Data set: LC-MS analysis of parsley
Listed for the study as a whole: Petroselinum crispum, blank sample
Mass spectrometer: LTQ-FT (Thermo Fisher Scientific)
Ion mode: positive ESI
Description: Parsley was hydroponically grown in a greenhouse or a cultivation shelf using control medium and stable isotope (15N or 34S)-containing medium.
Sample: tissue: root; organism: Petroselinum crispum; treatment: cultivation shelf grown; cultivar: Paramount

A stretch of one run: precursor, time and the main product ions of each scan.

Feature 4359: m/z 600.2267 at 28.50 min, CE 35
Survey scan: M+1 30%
208.0148 47
217.0230 28
276.9874 22
298.2809 46
333.3335 21
379.3522 24
413.2458 23
424.9278 32
431.1344 20
431.8069 24
435.5041 21
436.2667 23
438.3431 59
439.1504 33
452.7072 100
459.7139 36
468.0855 68
469.7939 36
471.0382 19
479.3776 19
482.0040 47
487.9053 30
504.5121 25
511.1532 20
518.6832 18
563.2272 19
581.8356 52
583.3644 24

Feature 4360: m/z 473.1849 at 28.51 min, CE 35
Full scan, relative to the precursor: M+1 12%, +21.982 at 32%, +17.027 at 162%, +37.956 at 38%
134.9189 4
166.1703 5
182.1113 25
230.9484 3
297.1865 3
308.2390 16
311.1757 100
315.2659 9
321.0210 4
337.2206 3
339.0881 4
339.9537 3
343.4072 3
344.2766 7
355.1791 28
360.3831 12
372.4366 12
373.2153 7
375.1872 7
382.4458 3
414.7799 7
423.4899 5
427.1689 6
429.3310 4
430.4911 7
441.3867 5
455.3101 15
456.2412 7

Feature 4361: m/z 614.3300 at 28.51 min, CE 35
254.0585 18
287.0543 8
293.0488 30
316.1080 8
322.3949 20
335.2233 24
378.3188 11
384.1848 22
396.1476 78
415.1703 12
429.4900 23
452.2323 23
480.8791 11
482.1946 38
498.3264 100
519.0972 19
526.5100 29
535.4479 15
547.6205 44
554.5380 10
569.2989 43
577.2936 30
578.3104 11
588.3825 19
595.4780 35
596.2236 71
601.5165 15
603.3878 10

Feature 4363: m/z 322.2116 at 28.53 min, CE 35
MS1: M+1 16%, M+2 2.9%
177.0979 2
234.1599 47
235.1660 17
251.1735 42
252.1596 15
305.2395 100
306.2225 49

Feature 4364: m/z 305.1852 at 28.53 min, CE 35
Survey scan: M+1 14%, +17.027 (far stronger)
129.1644 1
155.0761 4
177.0156 3
234.0878 100

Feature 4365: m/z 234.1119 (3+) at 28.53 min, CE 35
177.0098 100
219.2251 2

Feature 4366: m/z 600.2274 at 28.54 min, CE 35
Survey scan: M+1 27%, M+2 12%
236.9348 19
271.0395 19
272.8799 25
290.2693 53
298.0356 33
309.2067 17
335.7965 33
336.9691 25
344.2274 32
373.3180 17
376.0651 57
408.3889 51
434.1587 21
435.1587 31
436.1849 28
438.2789 29
468.3349 58
469.1437 32
471.3591 28
482.1721 84
518.7064 32
524.8829 58
543.9041 33
553.9876 26
555.2098 36
556.0241 32
581.8873 100
582.6836 87

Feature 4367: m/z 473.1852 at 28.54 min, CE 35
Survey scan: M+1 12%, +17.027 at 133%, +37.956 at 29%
182.0541 32
293.1560 2
307.1496 3
311.1563 100
320.9534 3
323.2136 3
337.1262 4
339.0439 4
344.2244 12
345.3141 3
355.1405 22
372.8376 20
375.2741 3
383.3274 2
385.3123 8
386.9430 2
415.2413 4
427.0558 3
428.3826 5
429.0726 6
430.1153 3
440.4268 2
441.2461 7
450.0621 3
454.5079 5
455.3772 10
456.3167 3
464.4645 2

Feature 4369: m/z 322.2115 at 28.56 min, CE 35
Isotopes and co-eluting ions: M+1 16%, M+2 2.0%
177.0070 1
234.1684 50
235.1335 25
251.1678 43
252.1179 21
305.2166 100
306.2384 69

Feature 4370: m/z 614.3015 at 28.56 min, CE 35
317.0240 21
318.1454 21
320.0606 39
322.2819 71
344.2866 19
385.6635 24
396.6762 52
412.1628 18
414.1823 58
417.2883 30
421.7413 21
422.8500 27
429.4097 76
432.1638 55
462.4427 37
466.5320 92
481.2261 79
482.2125 26
496.0304 31
498.4079 26
499.1547 32
516.4857 19
550.0023 75
555.8266 23
577.5632 34
583.2253 25
596.3162 100
597.3595 39

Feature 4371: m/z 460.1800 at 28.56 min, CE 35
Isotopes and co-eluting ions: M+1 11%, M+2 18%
148.1283 2
166.1047 100
276.8212 1
298.0712 2
313.3436 1
322.2396 3
372.2228 2
389.2671 1
416.3580 2
441.3737 2
442.3883 5
443.4166 5

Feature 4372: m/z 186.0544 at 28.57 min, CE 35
140.1055 2
144.9568 100

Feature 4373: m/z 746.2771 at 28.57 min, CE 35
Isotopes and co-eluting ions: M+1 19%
234.1859 17
241.1903 3
260.9712 1
305.3585 9
322.3120 100
375.2326 1
404.2908 1
406.9901 1
428.7177 1
462.4935 2
538.1706 2
581.1104 3
588.2770 1
599.2950 3
613.7641 2
625.6423 3
646.6840 2
662.3902 2
677.4879 3
682.4454 2
686.7928 3
689.3345 2
710.2281 2
714.9808 2
717.9778 1
729.5405 2
736.6920 2

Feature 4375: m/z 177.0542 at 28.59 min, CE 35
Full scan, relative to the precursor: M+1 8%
144.9578 100

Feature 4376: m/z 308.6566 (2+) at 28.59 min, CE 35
131.9716 2
132.9951 2
134.0949 1
162.0779 2
179.0085 10
230.9588 1
232.9964 2
236.1552 3
237.1653 4
244.1151 2
245.5607 1
249.0167 1
252.2220 2
262.1807 2
263.1559 1
264.3983 2
272.0566 1
276.3600 1
277.0521 13
290.1460 8
291.1183 4
299.3244 1
322.2689 100

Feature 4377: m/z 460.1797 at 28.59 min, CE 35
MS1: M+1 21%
147.9507 5
166.0025 100
367.1576 1
441.1310 2
442.3318 1
443.3401 3

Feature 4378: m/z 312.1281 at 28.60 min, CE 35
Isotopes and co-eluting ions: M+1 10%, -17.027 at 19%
105.0139 3
126.9529 2
229.7989 1
230.9689 25
249.0916 9
259.0029 6
266.0060 2
276.9377 100

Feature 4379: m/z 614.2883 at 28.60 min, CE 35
274.9499 19
322.3085 91
349.3823 34
355.9651 39
371.1050 51
387.7900 30
396.8439 21
414.4772 39
425.4182 30
429.4180 20
455.4435 33
464.9740 20
466.6989 48
481.4933 68
490.2827 21
501.6747 25
526.2416 59
528.2253 100
532.0930 81
536.4684 24
548.0407 24
549.8369 62
551.8242 61
562.4654 26
567.0366 40
578.5072 88
596.1158 56
597.7070 28

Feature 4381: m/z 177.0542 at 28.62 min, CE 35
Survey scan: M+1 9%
145.0294 100

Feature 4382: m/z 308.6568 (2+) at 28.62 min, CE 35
132.0622 2
133.0900 3
179.0150 8
230.9414 4
236.1692 3
237.0436 3
249.1597 1
262.0543 2
265.1437 1
267.1564 1
276.9260 18
278.4872 1
285.4925 1
290.1337 5
291.3335 4
322.3036 100

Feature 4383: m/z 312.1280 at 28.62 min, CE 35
105.0173 3
126.9786 3
231.0378 26
248.2371 2
249.0739 10
259.0863 7
266.1115 1
276.8932 100

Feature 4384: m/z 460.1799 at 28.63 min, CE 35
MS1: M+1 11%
148.0044 3
166.1116 100
441.1943 1

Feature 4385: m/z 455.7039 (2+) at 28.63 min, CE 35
230.9136 7
244.1080 7
248.9282 3
276.8983 17
293.2261 4
308.5236 21
309.6450 5
316.7874 4
322.3170 100
335.2743 8
410.7950 5
411.4027 11
419.2187 4
420.3055 4
421.2071 4
432.5420 3
437.3008 9
438.2457 14
439.1267 4
446.8680 9
460.8942 8
479.0262 11
497.0561 10
524.8365 21
542.4537 17
543.1982 5
569.8795 4
588.5462 13

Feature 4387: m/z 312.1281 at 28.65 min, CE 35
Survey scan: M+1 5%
105.0356 3
127.0450 2
230.9711 24
249.0456 8
259.1613 6
266.1080 1
276.8937 100

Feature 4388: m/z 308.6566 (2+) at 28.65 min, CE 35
131.9685 3
133.0107 2
161.9168 1
179.0437 5
231.0694 2
236.1058 1
237.1228 3
248.9560 2
276.9393 13
290.1869 5
291.1295 2
322.2376 100

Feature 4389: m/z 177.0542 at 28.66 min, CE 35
144.9672 100

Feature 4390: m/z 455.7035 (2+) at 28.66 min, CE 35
230.8252 5
244.2332 2
249.0722 2
276.9357 14
308.5320 21
309.4277 4
317.1106 2
322.2906 100
335.1091 2
367.3036 2
409.5105 2
411.2033 6
421.3877 2
437.2695 6
438.2721 10
443.0516 3
461.0478 4
479.0540 8
496.5549 5
497.1763 6
507.1147 3
524.0349 3
524.8753 24
542.1953 11
542.8375 18
570.1358 2
587.6903 2
588.6672 18

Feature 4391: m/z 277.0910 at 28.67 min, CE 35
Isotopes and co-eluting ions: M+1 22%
84.0384 2
126.9084 26
159.1711 2
160.8902 2
163.1719 5
175.1129 3
186.2333 3
187.2429 2
188.8888 2
201.1277 3
204.8637 6
206.8417 3
213.0116 4
215.1598 2
216.8506 2
220.0867 3
229.0669 5
231.0517 77
233.1397 5
235.2694 100
240.9156 8
241.9761 3
246.1607 2
246.7843 2
259.1673 42
260.1539 4
268.0714 12
268.9263 2

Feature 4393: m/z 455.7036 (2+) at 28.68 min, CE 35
230.9679 7
249.0912 3
276.0826 2
276.9518 19
308.5453 22
309.3085 4
310.2195 3
322.3432 100
393.3056 2
409.4955 3
411.3246 4
419.8975 2
437.1644 5
438.1350 6
443.0022 4
460.6205 3
461.2752 3
478.4605 3
479.1606 19
496.3399 7
497.1008 10
506.5738 4
524.4486 12
525.0644 19
541.8941 7
542.8356 26
567.9906 2
588.5766 22

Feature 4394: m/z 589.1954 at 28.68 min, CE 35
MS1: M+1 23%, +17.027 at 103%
197.1413 14
227.2013 12
245.2190 39
253.1008 12
290.8453 22
293.8688 21
309.0153 12
326.1457 20
331.2600 14
345.6573 53
347.0722 14
357.3104 14
358.1501 31
426.4104 26
457.4313 33
460.2321 18
467.3980 32
471.3562 20
473.1212 15
487.2728 49
488.9590 14
527.5699 22
545.7108 18
570.1866 98
571.1868 100
572.3997 14
579.9159 24
581.0120 29

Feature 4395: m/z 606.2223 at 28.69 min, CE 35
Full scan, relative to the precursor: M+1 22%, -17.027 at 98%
249.3091 5
253.1630 3
266.2662 5
322.3633 4
333.2119 13
357.2411 6
372.2794 5
381.0961 4
392.7939 20
410.8040 37
427.4871 3
431.0504 4
444.1088 6
454.1779 3
457.2350 8
458.2312 7
473.2272 100
474.4163 17
476.0731 13
488.3167 3
490.9736 4
507.3260 3
526.5187 3
542.7929 3
543.4937 3
570.3580 7
587.3453 15
588.4560 14

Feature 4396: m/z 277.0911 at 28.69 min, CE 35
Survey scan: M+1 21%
84.0487 2
126.9013 28
132.9797 2
135.9702 2
143.1555 1
175.1978 2
177.1745 8
187.1147 3
191.0363 2
193.1184 1
204.8313 3
211.0566 2
216.9838 6
218.0459 2
221.1117 2
227.1785 1
231.0861 96
232.1921 2
235.2404 100
235.9732 5
241.1611 9
242.0150 5
248.2873 5
249.1487 6
259.0220 42
260.1579 2
261.8087 2
268.1915 14

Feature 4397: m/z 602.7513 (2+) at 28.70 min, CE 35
195.1922 10
240.7187 14
241.3342 13
258.2424 14
264.2407 9
275.1638 10
327.1841 11
351.4749 8
359.9042 9
438.4984 6
456.2491 50
457.4136 10
468.4906 11
470.9262 18
473.6381 8
474.2484 16
483.9675 10
487.6558 17
496.4637 8
506.4217 16
528.3959 8
537.8215 9
556.1006 18
557.2404 7
559.3639 21
584.1405 67
585.4026 100
794.9550 7

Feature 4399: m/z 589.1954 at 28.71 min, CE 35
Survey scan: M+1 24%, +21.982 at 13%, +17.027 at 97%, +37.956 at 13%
199.0697 23
231.0787 52
244.0685 20
246.2504 28
246.9968 24
330.3887 16
346.2216 51
348.1995 33
355.1274 18
360.2776 16
373.8137 34
423.1029 52
425.3983 16
441.9598 53
465.5645 19
466.8970 32
476.3430 26
478.9097 22
502.2842 30
513.3336 34
515.4415 44
523.0342 23
527.2231 34
542.4965 40
545.4887 33
552.8730 16
570.6143 100
571.4099 95

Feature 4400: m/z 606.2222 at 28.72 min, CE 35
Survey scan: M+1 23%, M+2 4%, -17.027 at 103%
198.0398 7
267.2911 5
297.2197 6
349.3231 4
357.1855 5
362.1560 6
369.1353 5
393.0573 13
410.3877 5
411.1766 17
416.1307 4
451.4517 4
459.6782 16
472.0615 4
473.3946 100
474.3777 22
475.1922 6
488.2510 6
495.2498 6
525.3401 9
543.3745 8
544.0549 5
548.5294 5
570.2151 5
573.5386 6
577.4510 9
587.3151 10
588.4510 28

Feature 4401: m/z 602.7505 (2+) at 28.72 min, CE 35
241.0223 27
244.3632 8
258.2644 13
264.2103 6
298.9570 9
301.3542 6
327.1343 20
335.1336 9
344.5036 8
345.1506 12
402.3506 9
413.4223 12
417.4373 11
438.1545 6
456.2825 33
469.5060 6
471.3350 7
483.9797 19
486.4266 16
498.2404 6
499.5206 9
515.0264 9
528.1122 21
554.7086 6
559.1153 7
570.5842 7
584.3289 89
585.3516 100

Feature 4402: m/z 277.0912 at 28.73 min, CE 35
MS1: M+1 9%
97.0848 1
126.9773 17
132.8901 2
148.9525 2
151.1378 2
159.1363 1
160.9693 1
163.1692 3
171.1082 1
173.2140 3
175.2116 3
177.0611 16
179.2267 2
189.1077 3
203.0024 1
206.2042 4
215.2136 2
221.0543 2
228.1372 2
231.0954 60
235.1972 100
240.9710 14
249.1996 8
250.7947 2
258.9954 30
260.9468 1
262.0455 2
268.1599 4

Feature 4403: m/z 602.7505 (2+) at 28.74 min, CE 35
194.8667 10
230.2096 7
240.1283 16
258.2852 9
293.2593 8
301.0442 10
308.1431 15
310.1172 16
327.1949 12
348.1861 13
391.3925 29
414.3688 10
427.2333 11
440.3760 16
456.1161 27
470.9304 19
473.8203 22
499.1214 6
511.2018 7
525.4872 6
535.1093 7
541.5681 9
556.2227 6
557.3671 8
559.4636 26
584.2352 37
585.3262 100
724.4058 6

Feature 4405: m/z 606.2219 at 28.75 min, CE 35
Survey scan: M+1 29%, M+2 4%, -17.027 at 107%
179.0507 6
248.8491 7
322.1999 8
344.0756 8
353.1040 8
373.2488 7
376.4651 6
378.1396 7
391.0704 10
393.0406 13
401.4045 14
402.3274 12
411.1604 20
417.3892 11
423.1956 6
426.4554 8
441.3424 11
444.2589 20
455.3032 6
459.3765 29
473.3886 100
474.5403 44
509.4375 6
525.1994 9
562.1467 12
569.5684 8
587.4484 16
588.2648 23

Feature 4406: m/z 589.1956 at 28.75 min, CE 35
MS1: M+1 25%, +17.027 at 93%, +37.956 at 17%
216.0991 23
229.9170 18
244.9410 88
342.2712 75
343.3854 26
355.3505 48
361.6540 53
374.2670 17
375.0092 19
379.3040 18
423.1888 27
441.3524 30
442.1589 22
445.0681 17
457.6743 38
459.3047 24
479.1597 19
524.3460 22
527.6365 36
531.7313 100
533.4487 22
543.2783 34
544.8810 32
545.4860 25
546.4125 75
551.7617 57
553.7915 26
570.3047 35

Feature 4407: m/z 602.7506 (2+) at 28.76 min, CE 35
195.1833 9
221.0634 9
240.0593 20
258.2816 8
310.0332 27
327.3737 28
427.5466 24
437.4750 11
455.4446 21
456.2321 18
458.6000 12
470.3937 9
473.4468 22
497.7818 28
515.5838 8
521.5292 22
529.4755 16
530.1549 11
531.2604 13
554.0471 9
555.0234 15
557.0233 49
558.2950 17
584.3110 63
585.3722 100
593.7669 18
617.5960 10
775.7545 20

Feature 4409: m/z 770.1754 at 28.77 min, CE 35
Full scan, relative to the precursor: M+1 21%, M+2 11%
231.0173 1
409.2940 1
512.2576 2
538.3016 3
548.2835 2
554.1935 5
566.1973 35
572.2659 1
623.2217 3
641.2197 100
677.3226 2
695.3330 16
752.2734 8

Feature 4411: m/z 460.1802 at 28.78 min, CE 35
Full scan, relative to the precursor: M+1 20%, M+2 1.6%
166.0094 100
167.0744 13
219.1294 2
291.1314 2
314.0312 21
415.1697 1
438.0851 4
443.2514 3

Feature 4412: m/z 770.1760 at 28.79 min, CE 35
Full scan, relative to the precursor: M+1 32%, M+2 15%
231.1730 1
308.1050 1
409.1664 1
443.2319 1
512.2550 2
538.2390 2
548.1890 3
554.2401 5
566.2107 37
572.1488 2
623.2869 3
641.2178 100
677.2502 2
695.3655 16
752.2983 9

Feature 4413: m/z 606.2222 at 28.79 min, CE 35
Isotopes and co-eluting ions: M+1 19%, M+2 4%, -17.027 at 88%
245.2159 21
342.0054 18
357.1641 19
375.4362 9
407.4049 100
410.4272 8
411.0734 13
427.3809 12
432.3248 7
438.2568 12
440.9831 9
444.7985 45
445.4329 35
470.9446 15
474.3078 24
475.4764 27
478.1745 22
503.7616 9
513.5702 19
517.4673 25
518.2993 14
541.9520 10
569.3013 8
570.4526 6
587.8857 18
588.9260 41
589.7700 11
598.6701 18

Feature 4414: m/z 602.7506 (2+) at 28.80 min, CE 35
170.1550 16
274.2034 32
292.3930 42
308.2857 27
310.3216 85
342.2046 20
345.4061 17
348.1605 30
352.4280 18
426.6696 22
435.2020 15
446.6451 17
455.9524 44
471.2474 72
490.5931 30
500.2498 19
515.8939 25
541.2583 24
558.1519 16
567.1674 32
573.5312 24
581.2192 20
584.3985 57
585.4068 100
594.4577 32
782.0355 32
958.5976 15
970.8777 17

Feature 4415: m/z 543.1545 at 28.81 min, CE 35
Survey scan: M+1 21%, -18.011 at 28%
204.0538 10
245.1114 9
249.1876 7
328.8384 7
378.1265 29
378.7997 18
381.2496 6
386.3331 7
394.1899 8
395.1044 19
401.1097 18
409.2731 7
428.4526 8
443.3781 16
451.3018 8
454.4263 17
455.8690 24
456.9379 16
462.9476 32
496.7971 16
497.4606 9
498.3478 20
499.2972 8
503.5671 29
508.2376 7
525.2271 100
525.8509 9
534.3640 26

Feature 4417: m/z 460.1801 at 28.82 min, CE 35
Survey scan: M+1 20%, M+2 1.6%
166.0230 100
167.1219 19
213.0176 1
219.1652 1
291.0947 2
313.2088 2
314.1929 18
372.3806 1
438.1438 3
442.4623 1
443.5017 4
452.3879 2

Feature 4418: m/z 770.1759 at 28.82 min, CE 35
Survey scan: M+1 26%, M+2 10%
231.1499 1
443.2020 1
512.1320 2
538.2695 2
548.2147 2
554.3417 7
566.2010 36
572.2044 2
623.3943 2
632.2222 1
641.2501 100
677.3536 3
695.2388 16
752.2711 8

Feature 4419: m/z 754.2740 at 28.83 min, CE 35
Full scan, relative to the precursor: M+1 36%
210.1299 14
296.7530 6
298.1320 4
326.9786 7
380.9006 9
393.3583 7
399.2859 19
407.2244 11
410.2738 20
410.8812 8
411.9758 8
439.0954 5
460.5034 23
463.1923 5
556.4335 29
578.3007 14
584.4046 100
592.2812 14
607.6365 13
622.2451 5
624.4969 44
634.4621 10
666.0378 32
706.0493 13

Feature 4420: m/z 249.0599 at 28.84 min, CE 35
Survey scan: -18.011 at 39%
108.9890 1
126.9356 8
144.8825 3
173.0266 5
175.0639 1
177.0081 100
178.0350 23
203.0715 2
213.1684 1
221.1241 1
231.0272 25
